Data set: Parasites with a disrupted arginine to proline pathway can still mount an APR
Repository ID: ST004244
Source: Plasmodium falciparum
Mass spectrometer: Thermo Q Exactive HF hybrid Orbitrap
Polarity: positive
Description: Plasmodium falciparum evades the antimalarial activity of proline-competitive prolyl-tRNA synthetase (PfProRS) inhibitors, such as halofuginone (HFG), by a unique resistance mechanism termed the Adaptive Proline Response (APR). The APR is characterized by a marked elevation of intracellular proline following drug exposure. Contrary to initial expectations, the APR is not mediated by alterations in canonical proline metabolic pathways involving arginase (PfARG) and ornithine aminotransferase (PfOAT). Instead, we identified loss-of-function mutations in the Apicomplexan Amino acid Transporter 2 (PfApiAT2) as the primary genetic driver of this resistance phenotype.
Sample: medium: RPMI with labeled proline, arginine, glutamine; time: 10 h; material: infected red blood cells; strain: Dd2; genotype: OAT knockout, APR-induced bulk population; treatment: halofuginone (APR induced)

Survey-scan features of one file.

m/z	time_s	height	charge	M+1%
198.185	339	4.6e6	-	-
214.089	340	2.6e7	-	-
744.552	341	1.2e7	1	45
742.537	341	7.4e6	1	44
746.568	341	5.7e6	1	45
332.330	341	5.5e6	1	25
718.536	343	2.4e7	1	43
198.185	343	4.1e6	-	-
716.521	343	1.1e7	1	42
714.505	344	5.3e6	1	41
304.299	344	8.2e6	1	22
690.505	345	4.7e6	1	42
198.185	346	4.5e6	1	13
198.185	349	5.2e6	-	-
186.221	350	5.3e7	1	13
198.185	351	5.4e6	-	-
368.424	351	4.2e6	1	26
214.089	351	2.8e7	-	-
300.289	352	8.5e6	1	20
198.185	353	5.2e6	1	14
316.320	354	6.3e6	1	20
214.089	355	3.0e7	-	-
198.185	356	5.1e6	1	13
272.258	357	1.5e7	1	17
288.289	358	2.4e7	1	20
186.221	359	2.3e7	-	-
130.159	361	5.4e6	-	-
186.221	362	5.4e7	1	0
187.225	362	7.2e6	1	6
198.185	362	5.6e6	1	13
130.159	362	1.2e7	1	6
198.185	364	5.6e6	-	-
244.092	364	4.6e6	-	-
130.159	364	1.4e7	1	9
130.159	365	1.5e7	-	-
112.050	365	8.2e6	1	5
244.092	366	6.8e6	1	10
112.050	366	8.9e6	1	4
266.074	366	4.0e6	1	10
130.159	367	2.0e7	-	-
130.159	367	2.0e7	-	-
530.287	367	4.8e6	1	30
130.159	368	2.2e7	1	9
130.159	369	2.0e7	1	10
130.159	372	8.5e6	1	0
112.051	373	1.0e7	1	5
112.051	375	6.3e6	-	-
235.180	380	6.6e6	1	16
198.185	381	5.5e6	-	-
195.036	395	4.1e6	1	7
198.185	395	5.0e6	-	-
124.087	397	4.3e6	-	-
124.087	398	4.0e6	-	-
214.089	400	2.1e7	-	-
782.567	402	3.5e7	1	46
780.552	402	9.0e6	1	46
214.089	403	2.1e7	-	-
788.613	404	8.5e7	1	45
786.598	404	7.2e7	1	46
784.583	405	2.9e7	1	48
774.599	406	1.4e7	1	47
772.583	406	4.7e6	-	-
84.508	406	5.1e6	-	-
214.089	406	1.6e7	1	1
763.592	406	5.0e6	1	17
84.508	408	7.6e6	-	-
84.508	408	4.8e6	-	-
760.582	408	2.6e8	1	46
758.567	408	6.9e7	1	46
756.552	408	1.3e7	-	-
84.508	408	6.8e6	-	-
84.509	408	4.8e6	-	-
746.568	409	1.8e7	1	46
757.555	409	5.7e6	-	-
763.600	409	4.8e6	-	-
186.222	410	4.4e6	-	-
732.552	410	5.7e7	1	44
730.537	410	8.6e6	1	45
748.584	410	4.6e6	-	-
734.568	411	9.3e7	1	43
720.552	412	9.6e6	1	41
706.536	412	1.6e7	1	43
704.521	412	7.4e6	1	43
214.089	413	2.2e7	-	-
198.185	413	4.1e6	-	-
174.136	414	1.1e7	1	9
198.185	414	4.2e6	-	-
214.089	415	2.3e7	-	-
128.131	415	5.9e6	1	7
173.130	415	4.2e6	-	-
186.221	416	7.2e6	1	13
174.136	416	4.9e7	1	9
128.131	416	8.5e6	1	8
173.130	416	4.8e6	1	9
186.221	418	7.0e6	-	-
198.185	418	4.3e6	-	-
198.185	419	4.3e6	-	-
186.221	419	7.1e6	1	13
214.089	421	2.0e7	-	-
214.089	423	2.0e7	-	-
198.185	423	4.3e6	-	-
622.443	423	7.0e6	1	36
198.185	424	4.3e6	-	-
198.185	426	4.2e6	1	13
198.185	429	4.0e6	-	-
198.185	430	4.1e6	-	-
132.102	431	4.1e6	1	7
74.096	434	4.5e6	1	5
186.221	435	6.8e6	-	-
650.438	435	6.1e6	1	37
74.096	435	4.3e6	1	5
74.096	436	4.5e6	-	-
198.185	437	4.2e6	-	-
214.089	438	2.0e7	-	-
198.185	439	4.0e6	1	14
214.089	440	2.0e7	-	-
198.185	440	4.0e6	-	-
703.573	442	2.1e7	1	44
725.555	442	4.2e6	1	43
198.185	443	4.2e6	-	-
186.221	445	6.1e6	-	-
158.964	445	6.4e6	-	-
158.964	446	3.4e7	-	-
90.976	447	8.1e7	-	-
227.954	447	8.9e6	-	-
158.964	447	7.1e7	-	-
294.938	447	2.4e7	-	-
214.089	447	1.2e7	-	-
90.976	448	1.1e8	-	-
498.900	448	3.9e7	-	-
227.954	448	1.3e7	-	-
236.071	449	4.4e6	1	10
158.964	449	8.3e7	-	-
430.913	449	7.0e7	1	7
226.951	449	3.8e8	1	3
90.976	449	1.2e8	1	1
362.925	449	6.6e7	1	6
294.938	449	2.7e7	1	5
158.964	450	8.2e7	-	-
566.887	450	2.9e7	-	-
634.875	450	1.9e7	-	-
702.862	450	1.6e7	-	-
770.849	450	1.3e7	-	-
90.976	451	1.1e8	-	-
90.976	452	1.0e8	-	-
90.977	456	3.4e7	-	-
90.976	457	3.7e7	-	-
126.137	457	5.7e6	-	-
170.100	458	5.1e6	1	6
126.137	458	9.4e6	1	5
142.948	458	9.9e6	-	-
126.137	458	7.1e6	1	6
300.904	460	5.2e6	1	2
254.899	460	4.6e6	-	-
322.886	460	4.4e6	-	-
232.917	460	1.0e7	-	-
164.930	461	2.7e7	1	0
142.948	461	2.6e7	1	0
262.906	461	5.5e6	-	-
284.888	461	4.3e6	-	-
90.976	462	1.5e7	-	-
214.089	462	2.4e7	-	-
142.948	462	2.3e7	-	-
90.976	462	1.6e7	-	-
90.977	463	1.5e7	-	-
186.221	463	8.6e6	-	-
90.976	464	1.6e7	-	-
198.185	464	4.1e6	1	14
164.930	464	2.0e7	-	-
90.977	465	1.4e7	-	-
106.086	465	4.1e6	1	5
226.951	465	3.1e7	-	-
90.977	465	1.4e7	-	-
232.917	465	6.0e6	-	-
108.084	465	5.4e6	-	-
186.221	466	8.5e6	1	13
198.185	467	4.0e6	-	-
242.925	467	5.7e6	-	-
122.925	468	1.0e7	-	-
242.925	468	8.6e6	1	4
180.904	468	5.2e6	-	-
153.077	469	7.3e6	-	-
122.925	469	1.6e7	-	-
122.925	469	1.5e7	-	-
258.899	470	7.7e6	-	-
153.077	470	6.3e6	-	-
274.873	470	5.5e6	1	3
196.878	470	4.2e6	-	-
150.112	470	7.1e6	-	-
150.112	471	2.7e7	-	-
186.221	471	8.1e6	-	-
188.068	472	2.1e7	-	-
172.094	472	1.4e7	1	5
122.925	472	1.3e7	-	-
104.107	472	6.3e6	1	4
510.355	472	6.2e6	1	28
172.094	473	2.7e7	-	-
150.112	473	1.2e8	1	7
172.094	474	4.0e7	1	0
188.068	474	3.8e7	-	-
104.107	474	5.2e6	-	-
198.185	474	4.5e6	-	-
150.112	474	1.4e8	1	7
242.925	475	4.6e6	-	-
172.094	475	4.2e7	1	6
188.068	475	3.1e7	-	-
198.185	476	4.6e6	-	-
166.107	477	6.7e6	1	7
226.951	477	5.0e6	-	-
186.222	478	9.3e6	-	-
166.107	481	4.2e6	-	-
186.222	481	9.2e6	-	-
198.185	483	4.7e6	-	-
239.106	483	1.4e7	-	-
150.112	483	7.5e6	-	-
315.017	484	5.7e6	1	10
299.043	485	1.3e7	1	8
240.109	486	4.0e7	1	2
521.168	486	6.9e6	-	-
278.064	486	6.1e6	-	-
737.284	486	4.4e6	1	28
279.059	486	4.3e6	1	9
283.069	487	2.3e7	-	-
239.105	487	4.5e8	-	-
261.087	487	1.4e8	1	9
277.061	487	7.2e7	-	-
499.186	487	2.6e7	1	17
477.204	487	2.4e7	1	16
241.101	487	2.0e7	1	10
515.160	487	6.2e6	-	-
279.059	487	4.0e6	-	-
283.069	488	4.0e7	1	9
172.094	488	7.8e6	-	-
226.951	488	5.9e6	-	-
198.185	490	5.0e6	-	-
315.017	490	4.7e6	1	9
124.087	493	6.5e6	-	-
116.071	496	8.4e6	1	5
124.087	496	7.8e6	-	-
247.166	497	6.7e7	-	-
116.071	497	1.4e7	1	6
124.087	497	9.2e6	-	-
116.071	498	1.9e7	1	5
214.089	498	3.2e7	-	-
116.071	499	1.7e7	-	-
124.087	501	9.5e6	1	7
247.166	501	7.2e7	1	13
124.087	502	1.0e7	1	6
198.185	503	5.3e6	-	-
104.107	504	4.2e6	-	-
104.107	505	2.1e7	-	-
104.107	505	3.0e7	-	-
104.107	506	7.7e7	1	8
198.185	506	4.8e6	-	-
104.107	508	1.4e8	1	0
105.110	508	8.3e6	1	2
104.107	508	1.5e8	1	0
104.107	509	1.4e8	-	-
104.107	510	8.5e7	-	-
132.077	511	8.4e6	1	6
132.077	511	1.1e7	1	5
104.107	512	3.4e7	1	5
198.185	512	5.2e6	-	-
104.107	517	6.3e6	1	0
198.185	518	5.5e6	1	13
198.185	519	5.1e6	1	14
104.107	521	4.9e6	-	-
151.035	525	4.9e6	-	-
198.185	526	5.2e6	-	-
151.035	527	7.7e6	-	-
151.035	529	6.9e6	1	14
204.123	531	5.0e6	1	9
151.035	532	6.5e6	-	-
151.035	535	4.0e6	-	-
125.986	536	7.5e6	-	-
186.221	536	1.1e7	-	-
198.185	536	5.6e6	-	-
146.117	536	5.2e6	1	7
125.986	538	1.0e7	-	-
125.986	538	1.1e7	-	-
118.086	539	5.6e6	-	-
125.986	540	1.1e7	-	-
167.013	540	6.0e6	1	5
162.112	540	5.9e6	1	8
125.986	541	1.1e7	-	-
118.086	541	1.0e7	-	-
118.086	542	1.3e7	-	-
125.986	542	1.2e7	1	3
125.986	543	1.1e7	-	-
118.086	544	1.5e7	-	-
131.118	544	4.1e6	1	8
118.086	545	1.5e7	-	-
125.986	545	1.1e7	-	-
118.086	545	1.7e7	-	-
125.986	546	1.0e7	-	-
118.086	547	1.6e7	-	-
131.118	547	1.3e7	1	6
186.221	548	1.1e7	-	-
198.185	548	5.4e6	1	14
118.086	549	2.5e7	1	6
118.086	549	2.5e7	1	6
118.086	550	2.3e7	-	-
125.986	550	7.9e6	-	-
125.986	554	6.8e6	-	-
214.089	555	3.1e7	-	-
125.986	556	7.0e6	-	-
118.086	556	5.0e6	-	-
125.986	556	6.9e6	-	-
198.185	556	5.3e6	-	-
118.086	556	5.5e6	-	-
175.119	559	1.6e7	-	-
198.185	559	4.9e6	-	-
186.221	560	1.1e7	-	-
178.122	560	6.1e6	-	-
118.086	561	3.9e6	-	-
177.119	561	1.2e8	-	-
175.119	561	2.4e7	1	15
125.986	561	5.9e6	-	-
198.185	563	5.4e6	1	14
125.986	565	4.8e6	-	-
135.097	565	4.4e6	-	-
125.986	565	4.7e6	-	-
135.097	565	1.7e7	-	-
117.087	566	4.6e6	-	-
118.071	566	2.2e7	1	2
116.071	566	1.2e7	-	-
133.097	567	2.7e7	-	-
118.071	567	4.0e7	1	5
117.087	567	1.2e7	1	5
135.097	568	6.7e7	1	4
115.087	568	7.8e6	1	9
117.074	568	4.7e6	1	2
118.071	568	4.5e7	1	4
116.071	568	2.4e7	-	-
198.185	568	5.3e6	-	-
117.074	568	4.4e6	1	2
133.097	568	3.4e7	1	8
116.071	568	2.5e7	-	-
117.087	568	1.5e7	1	4
157.079	568	5.1e6	-	-
135.097	569	6.2e7	-	-
118.071	569	4.2e7	-	-
133.097	569	2.9e7	1	7
72.081	569	5.8e6	-	-
117.087	569	1.1e7	-	-
72.081	570	7.4e6	-	-
116.071	570	1.8e7	1	13
89.107	570	8.3e6	-	-
175.119	570	5.1e6	-	-
72.081	571	1.7e7	1	9
147.113	571	7.4e6	-	-
89.107	571	8.7e6	-	-
72.081	571	2.2e7	1	7
135.097	572	2.8e7	-	-
89.107	572	1.2e7	-	-
130.086	572	7.2e6	-	-
72.081	572	2.9e7	-	-
117.087	572	6.6e6	-	-
133.097	572	1.6e7	-	-
130.086	573	2.8e7	1	12
118.071	573	1.5e7	-	-
89.107	573	1.4e7	1	5
84.081	573	7.9e6	-	-
198.185	573	4.4e6	-	-
72.081	573	2.9e7	1	5
72.081	574	3.1e7	1	5
169.095	574	2.0e7	1	7
191.076	574	4.5e6	-	-
116.071	574	7.0e6	-	-
117.087	574	4.4e6	1	5
147.113	574	2.7e8	-	-
148.116	575	1.9e7	1	2
84.081	575	1.6e7	-	-
116.071	575	6.1e6	-	-
131.090	575	5.5e6	1	3
129.102	575	4.8e6	1	6
130.086	575	8.1e7	1	5
175.119	575	4.8e6	-	-
72.081	575	2.2e7	1	0
147.113	576	2.2e8	1	0
169.095	576	1.9e7	-	-
133.097	576	7.0e6	-	-
198.185	576	5.4e6	-	-
191.077	576	4.7e6	1	7
118.071	576	9.1e6	-	-
72.081	576	2.0e7	-	-
147.113	577	1.4e8	1	7
89.107	577	7.0e6	-	-
72.081	577	1.4e7	1	4
118.071	577	7.1e6	-	-
198.185	577	5.1e6	-	-
147.113	578	1.3e8	1	7
89.107	578	6.0e6	-	-
72.081	579	1.2e7	-	-
198.185	579	5.1e6	-	-
72.081	580	1.1e7	-	-
89.107	580	5.1e6	-	-
147.113	581	2.2e7	-	-
198.185	582	8.0e6	1	13
196.170	582	5.5e6	1	13
